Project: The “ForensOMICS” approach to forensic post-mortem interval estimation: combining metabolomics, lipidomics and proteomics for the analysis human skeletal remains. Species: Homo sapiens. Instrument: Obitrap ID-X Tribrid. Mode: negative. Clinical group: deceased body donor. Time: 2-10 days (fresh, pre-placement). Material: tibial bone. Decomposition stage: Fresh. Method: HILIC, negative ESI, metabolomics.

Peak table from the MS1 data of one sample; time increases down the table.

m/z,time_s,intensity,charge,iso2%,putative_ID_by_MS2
708.649,644,1.0e6,1,13,
698.620,644,3.4e5,1,32,
952.742,649,3.2e5,-,-,
961.767,651,1.6e6,1,25,
987.783,651,3.1e5,1,33,
978.758,651,1.6e5,1,30,
951.739,652,4.4e5,-,-,
953.740,652,2.4e5,-,-,
753.545,655,2.9e5,-,-,
831.561,655,2.0e5,1,26,
680.654,657,1.9e5,1,14,
712.635,659,2.5e5,1,36,
722.664,659,6.1e5,1,13,C45H88NO5-
846.752,671,1.9e5,1,17,
874.610,679,1.8e5,1,-,
367.242,680,5.8e5,-,-,
795.592,680,5.1e5,1,54,
867.631,680,2.3e5,1,68,
369.239,681,2.0e5,-,-,
508.874,681,1.9e5,-,-,
873.607,682,3.0e5,-,-,
481.329,682,2.0e5,1,-,
582.878,687,1.9e5,-,-,
446.904,693,3.2e5,-,-,
822.752,693,2.2e5,1,13,
848.768,695,3.4e5,1,20,
576.861,703,1.8e5,-,-,
869.630,707,1.6e5,1,-,
867.631,709,2.3e5,-,-,
514.891,712,2.8e5,-,-,
384.933,714,2.2e5,-,-,
508.874,727,1.7e5,-,-,
514.891,729,2.7e5,1,-,
452.921,729,1.8e5,-,-,
368.888,729,1.6e5,-,-,
582.878,734,1.8e5,-,-,
868.633,737,1.7e5,-,-,
869.630,737,1.7e5,1,20,
367.242,738,5.2e5,1,34,
481.329,738,1.9e5,-,-,
867.631,739,2.4e5,-,-,
446.904,757,3.1e5,-,-,
582.878,758,1.8e5,-,-,
508.874,759,1.8e5,-,-,
514.891,762,2.6e5,1,-,
367.242,762,5.9e5,-,-,
869.630,763,2.1e5,-,-,
559.344,763,1.7e5,1,-,
867.631,765,3.2e5,1,-,
481.329,765,2.2e5,-,-,
369.239,765,2.1e5,1,-,
909.677,765,1.6e5,1,-,
867.631,783,2.8e5,1,65,
909.677,791,2.2e5,-,-,
911.677,791,1.6e5,-,-,
920.709,793,8.1e5,-,-,
910.680,793,1.6e5,-,-,
909.677,807,2.6e5,-,-,
919.706,809,1.1e6,-,-,
921.708,809,4.2e5,-,-,
911.677,820,1.7e5,1,-,
910.680,823,1.8e5,-,-,
922.709,823,1.7e5,-,-,
977.757,837,1.8e5,-,-,
988.789,840,1.9e5,1,-,
987.786,845,2.3e5,-,-,
